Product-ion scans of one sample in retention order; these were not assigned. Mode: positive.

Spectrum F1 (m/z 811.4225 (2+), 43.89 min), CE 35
308.2669  29; 666.1768  92; 667.1221  25; 680.2539  441; 681.0042  139; 722.8227  75; 723.4315  41; 728.0014  66; 736.9346  1000; 737.8958  39; 788.3511  162; 789.0185  83; 793.6544  65; 802.0932  45; 994.5466  26; 995.4666  33; 1065.4878  47; 1066.5298  75; 1164.6525  74; 1165.6011  151; 1166.6094  45; 1222.5105  71

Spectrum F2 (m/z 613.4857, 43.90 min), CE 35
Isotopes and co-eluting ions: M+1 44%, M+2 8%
259.2272  52; 333.2673  76; 335.3622  91; 337.2920  119; 351.2377  64; 369.2766  53; 387.2513  50; 448.2480  144; 461.4851  50; 485.4436  51; 489.3725  152; 503.3400  294; 517.3082  85; 521.4944  482; 525.4682  58; 529.3776  66; 539.4095  377; 543.4968  78; 557.3839  75; 559.4777  65; 577.4611  85; 595.4514  1000

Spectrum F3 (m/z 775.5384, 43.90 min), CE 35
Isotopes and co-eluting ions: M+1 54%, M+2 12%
405.9619  38; 477.4263  40; 488.2519  65; 519.5511  58; 521.4718  38; 551.5384  47; 611.6697  84; 613.4594  1000; 631.6551  52; 634.2352  72; 645.7188  74; 646.9963  63; 647.6218  44; 654.3824  39; 677.2272  41; 679.2780  42; 691.6867  90; 701.9280  54; 703.4256  137; 721.1878  143; 739.4587  354; 757.2953  853

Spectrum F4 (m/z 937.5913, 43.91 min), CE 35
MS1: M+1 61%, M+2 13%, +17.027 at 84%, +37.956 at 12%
317.1493  90; 550.4725  139; 597.8288  282; 613.3089  64; 659.5468  135; 715.0640  109; 745.9804  179; 757.6588  152; 775.2894  250; 796.3620  88; 798.1619  194; 824.6213  95; 867.8405  247; 881.2524  78; 891.5051  1000; 893.6625  193; 904.8364  53; 919.2800  645; 920.0467  179

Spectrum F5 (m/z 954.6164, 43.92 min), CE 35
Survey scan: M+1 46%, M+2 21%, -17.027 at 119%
313.2815  192; 334.1605  311; 357.3666  414; 485.9672  247; 535.3251  101; 557.4046  156; 613.3921  648; 614.1181  102; 628.1757  122; 629.5103  168; 630.4763  294; 659.4978  202; 660.5015  537; 675.2437  104; 697.4426  421; 698.3564  594; 790.9683  181; 791.8952  1000; 792.7805  204; 872.7775  142; 936.1888  160; 937.7567  152

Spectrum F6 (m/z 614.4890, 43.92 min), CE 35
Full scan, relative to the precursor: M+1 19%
241.2831  69; 316.2835  38; 335.3216  41; 336.3229  54; 337.3513  45; 448.2613  51; 449.2675  122; 461.8903  39; 490.4446  111; 503.7627  43; 504.5648  154; 518.4620  42; 521.2997  61; 522.3909  444; 530.4703  69; 532.3055  39; 540.3630  288; 544.4122  75; 558.4246  91; 560.6273  50; 578.4295  99; 596.3784  1000

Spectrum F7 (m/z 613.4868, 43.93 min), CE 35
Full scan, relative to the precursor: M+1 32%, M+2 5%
295.2780  51; 315.3732  59; 333.3552  68; 335.2915  136; 351.3251  64; 397.3931  53; 448.1762  176; 451.3762  53; 475.2229  65; 489.4323  121; 491.3926  59; 503.4220  212; 517.5611  95; 521.4542  644; 529.4175  96; 539.3924  318; 543.4767  109; 557.4824  101; 559.5789  92; 567.4782  55; 577.5433  73; 595.4667  1000

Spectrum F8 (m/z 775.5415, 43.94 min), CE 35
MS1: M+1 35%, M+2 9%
279.3339  59; 295.3613  44; 306.9088  43; 311.3358  44; 523.4815  68; 549.0934  97; 553.6266  150; 609.5695  52; 611.5390  58; 613.5099  1000; 634.6487  67; 641.2288  87; 647.4435  72; 654.5276  101; 655.5554  48; 677.5453  143; 685.2617  66; 693.8334  53; 701.8314  56; 721.3400  69; 739.4423  274; 757.3011  670

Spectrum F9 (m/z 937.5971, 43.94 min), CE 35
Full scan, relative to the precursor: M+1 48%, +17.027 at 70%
364.1665  493; 469.0068  314; 478.2667  441; 512.7800  987; 549.1663  198; 562.3688  234; 613.7101  952; 643.3149  637; 647.2222  366; 651.1652  894; 677.1902  386; 705.5648  251; 716.2733  341; 739.4753  418; 759.5676  553; 775.3748  361; 824.6911  213; 833.0944  1000; 849.1275  654; 850.6730  794; 902.1352  701; 920.3292  537

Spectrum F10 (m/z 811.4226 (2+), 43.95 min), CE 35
666.2534  115; 666.9696  55; 680.1629  447; 680.9417  149; 722.8222  98; 723.5134  52; 728.2884  51; 736.7602  1000; 737.4888  392; 788.3599  201; 789.1111  93; 793.3491  73; 793.9926  76; 995.4359  38; 1065.3835  32; 1066.4625  99; 1164.5239  82; 1165.5165  194; 1166.5293  50; 1221.4886  37; 1222.5914  78; 1223.5280  27

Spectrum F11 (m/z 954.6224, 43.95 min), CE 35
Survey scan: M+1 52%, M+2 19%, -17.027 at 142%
333.3439  99; 357.4331  329; 405.1520  91; 461.2559  80; 462.2900  126; 485.4142  384; 611.8286  86; 612.7794  211; 613.5536  582; 629.4855  207; 630.5083  148; 659.5838  478; 660.5504  383; 697.5004  569; 698.4716  494; 699.1037  136; 710.3561  143; 756.2785  120; 757.1943  81; 791.1587  406; 792.3633  1000; 872.7792  91

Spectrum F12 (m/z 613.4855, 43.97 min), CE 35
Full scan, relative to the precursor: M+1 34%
259.2478  40; 315.3661  45; 333.2632  62; 335.2200  107; 337.3557  83; 383.3919  46; 397.3052  46; 448.1907  208; 449.2425  42; 451.4295  44; 475.3947  52; 489.2913  105; 503.3895  232; 515.3954  45; 517.4608  49; 521.3846  421; 529.4956  77; 539.4877  230; 543.5237  93; 557.3641  95; 577.5067  82; 595.4231  1000

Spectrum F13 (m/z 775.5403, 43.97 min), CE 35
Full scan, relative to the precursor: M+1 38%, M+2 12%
392.1052  68; 394.3390  65; 455.4110  68; 481.7648  63; 487.7741  107; 497.2375  84; 551.3333  82; 555.4802  73; 595.4424  77; 597.6486  62; 611.2457  116; 613.4307  1000; 615.4292  66; 634.2932  99; 683.3828  98; 693.3449  76; 721.5274  154; 724.1712  138; 725.9381  120; 731.2451  64; 739.3601  128; 757.4072  417

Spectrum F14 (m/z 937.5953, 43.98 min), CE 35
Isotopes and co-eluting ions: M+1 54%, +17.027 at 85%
329.2913  475; 338.1684  259; 350.2086  265; 363.3755  226; 594.3810  257; 611.9213  291; 613.6083  1000; 617.3013  350; 652.6469  328; 703.3299  384; 711.6246  436; 715.1431  214; 718.8959  383; 727.1457  314; 757.6509  595; 761.7107  335; 765.3941  320; 773.8264  292; 775.2781  507; 866.6389  374; 912.8716  723; 919.8489  253

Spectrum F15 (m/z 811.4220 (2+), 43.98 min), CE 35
666.1834  147; 666.9221  58; 680.3803  590; 681.4366  49; 722.7878  146; 723.5993  39; 728.2357  99; 736.7769  1000; 737.4656  370; 788.5553  266; 789.5331  28; 793.2592  39; 793.9197  72; 802.0805  84; 995.4974  31; 1065.3489  44; 1066.5018  92; 1164.4895  87; 1165.5134  201; 1166.5649  54; 1222.4836  108; 1223.5625  31

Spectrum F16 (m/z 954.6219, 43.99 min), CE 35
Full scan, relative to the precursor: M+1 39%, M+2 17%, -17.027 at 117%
285.2848  74; 335.3040  107; 389.2443  103; 485.4498  178; 486.4335  84; 512.8596  137; 521.4335  119; 571.5569  81; 595.3674  146; 612.6850  153; 613.5953  174; 629.3093  184; 630.4894  626; 659.5624  339; 660.4006  104; 671.5556  74; 675.0269  84; 697.4550  287; 698.4058  327; 790.1107  123; 791.1758  435; 792.3276  1000

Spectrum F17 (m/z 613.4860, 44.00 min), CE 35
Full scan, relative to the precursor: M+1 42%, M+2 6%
323.2543  50; 333.3843  72; 335.2564  168; 337.3215  123; 341.3773  48; 355.3855  72; 369.4329  54; 448.2806  227; 475.3256  73; 489.3315  123; 501.4060  54; 503.3311  221; 515.4235  85; 517.3238  85; 521.5280  470; 529.4760  94; 539.4506  300; 543.4903  64; 557.3607  108; 559.5204  56; 577.5116  94; 595.5028  1000

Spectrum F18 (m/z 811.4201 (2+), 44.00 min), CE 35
308.2969  29; 666.1423  113; 666.9279  36; 680.2151  346; 680.9178  179; 722.8182  122; 723.5091  40; 728.4007  31; 736.7749  1000; 737.4630  320; 788.3561  152; 789.0880  64; 793.2644  58; 794.0286  68; 995.3996  37; 1065.4647  31; 1066.4836  65; 1164.5574  76; 1165.5183  166; 1166.5264  72; 1221.5724  35; 1222.5015  66

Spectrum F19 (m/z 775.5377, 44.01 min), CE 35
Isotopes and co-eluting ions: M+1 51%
291.1914  32; 335.2933  34; 351.1686  38; 429.2420  40; 441.4348  49; 511.4745  43; 595.4130  55; 611.6868  45; 613.5106  1000; 631.6374  43; 632.9233  49; 634.4974  47; 697.0851  38; 697.7623  36; 698.3880  42; 701.1343  35; 701.9592  115; 703.1364  82; 709.6441  39; 721.4703  115; 739.5811  100; 757.3281  177

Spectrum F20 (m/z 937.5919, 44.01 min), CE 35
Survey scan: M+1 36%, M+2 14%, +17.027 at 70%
323.2936  166; 457.3419  122; 467.4301  206; 469.1118  643; 531.3487  345; 577.4845  302; 665.2818  267; 677.4334  334; 679.3732  554; 685.2955  122; 715.1651  207; 719.8665  701; 773.7212  469; 775.3719  1000; 845.4517  209; 854.5091  365; 867.6732  110; 881.2603  866; 893.2501  287; 906.4755  944; 915.8889  342; 916.7383  227

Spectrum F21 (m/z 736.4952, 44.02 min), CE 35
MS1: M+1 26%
595.4112  1000

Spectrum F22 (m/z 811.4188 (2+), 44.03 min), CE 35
666.1780  113; 680.2637  373; 680.9620  132; 722.7630  111; 723.4960  42; 727.9710  65; 736.9484  1000; 737.9464  44; 788.5070  219; 793.7153  71; 801.9940  30; 994.2976  25; 995.4034  31; 1065.5125  28; 1066.5154  64; 1164.5708  78; 1165.4978  142; 1166.5200  58; 1221.5443  37; 1222.6189  87

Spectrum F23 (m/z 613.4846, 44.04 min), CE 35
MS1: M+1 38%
241.2058  59; 317.3241  49; 333.2416  50; 335.4077  128; 337.3066  105; 351.4278  47; 448.2375  323; 461.3321  62; 475.4568  54; 489.2991  138; 501.4138  57; 503.4543  249; 515.5083  52; 521.4487  511; 529.3791  64; 539.4617  268; 543.5233  82; 557.5292  86; 567.4759  50; 571.5775  60; 577.5649  58; 595.4617  1000

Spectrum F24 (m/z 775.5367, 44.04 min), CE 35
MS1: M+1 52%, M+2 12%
393.2996  89; 395.1963  71; 475.4071  85; 479.5450  64; 527.4330  71; 531.4222  81; 533.3198  225; 548.4928  84; 568.9614  153; 577.6398  122; 595.7726  67; 613.4628  1000; 634.5691  213; 637.5435  117; 659.4984  66; 687.5537  118; 695.1931  85; 721.3687  164; 739.6564  191; 743.6121  65; 756.8705  107; 757.5555  580

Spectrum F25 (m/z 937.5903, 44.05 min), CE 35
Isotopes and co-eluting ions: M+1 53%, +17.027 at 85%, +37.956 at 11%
395.4719  340; 524.3126  597; 531.2684  370; 551.3788  214; 617.1209  437; 641.1009  310; 659.2003  490; 663.5299  721; 677.3640  260; 693.2543  290; 739.0535  189; 757.0457  604; 775.4046  705; 811.4547  1000; 813.6877  186; 834.2000  354; 891.1127  504; 893.4453  177; 895.4323  244; 915.6601  665; 919.5932  311; 920.4073  260

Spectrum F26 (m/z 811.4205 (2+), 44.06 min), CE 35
666.2536  96; 666.8695  29; 680.3162  406; 681.0806  103; 723.0645  129; 727.7755  22; 728.5881  27; 736.9501  1000; 737.9326  36; 788.5565  145; 793.6718  83; 794.5129  32; 802.1180  55; 995.5630  28; 1065.5288  33; 1066.5085  56; 1164.5250  59; 1165.5125  156; 1166.6033  45; 1221.4860  22; 1222.5259  86; 1223.5342  22

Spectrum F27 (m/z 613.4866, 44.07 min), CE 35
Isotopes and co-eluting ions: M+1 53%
241.2734  52; 333.2738  50; 335.3279  141; 337.2549  94; 341.4188  48; 447.4819  66; 448.2098  235; 451.4927  49; 475.4586  57; 489.3377  106; 503.4357  162; 515.4373  47; 517.4352  81; 521.4222  444; 525.3481  55; 529.4550  76; 531.4958  54; 539.3651  250; 543.5777  73; 557.3938  88; 577.4108  62; 595.4236  1000

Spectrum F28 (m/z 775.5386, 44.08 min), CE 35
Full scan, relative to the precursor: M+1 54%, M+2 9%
427.1639  59; 445.1284  49; 545.4553  66; 553.6184  213; 554.2928  182; 555.6885  52; 567.2206  106; 597.8593  77; 611.3497  84; 613.4638  1000; 634.4846  211; 657.5981  200; 679.4281  111; 700.6705  48; 701.8632  152; 703.3404  81; 721.3091  189; 732.2115  140; 739.4506  123; 757.3674  591; 758.1887  67; 759.4858  71

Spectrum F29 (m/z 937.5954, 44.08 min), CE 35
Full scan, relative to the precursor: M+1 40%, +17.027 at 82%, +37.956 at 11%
337.2062  222; 556.1308  273; 590.3880  111; 609.7958  81; 613.5618  239; 623.5392  103; 630.4068  116; 643.3376  117; 663.1356  231; 677.6917  119; 681.2106  78; 691.4816  125; 710.5217  362; 714.5955  82; 727.3010  100; 757.7353  73; 774.4568  100; 775.4716  1000; 789.8481  101; 856.5581  173; 892.0882  74; 919.4860  167

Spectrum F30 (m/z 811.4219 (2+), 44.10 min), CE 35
666.1793  164; 666.9491  35; 680.2241  458; 680.9661  191; 722.7902  128; 723.4772  63; 728.0925  63; 736.7670  1000; 737.4620  384; 788.3719  176; 789.0391  65; 793.2938  74; 794.0771  76; 802.0823  68; 995.6237  39; 1065.4462  38; 1066.5300  85; 1164.5753  82; 1165.5430  220; 1166.5300  68; 1221.5220  35; 1222.4668  102

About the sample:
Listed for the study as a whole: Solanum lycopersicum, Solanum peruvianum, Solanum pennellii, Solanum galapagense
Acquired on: LTQ-FT (Thermo Fisher Scientific)
This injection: tissue: fruit; cultivar: LA1589; organism: Solanum pimpinellifolium
Data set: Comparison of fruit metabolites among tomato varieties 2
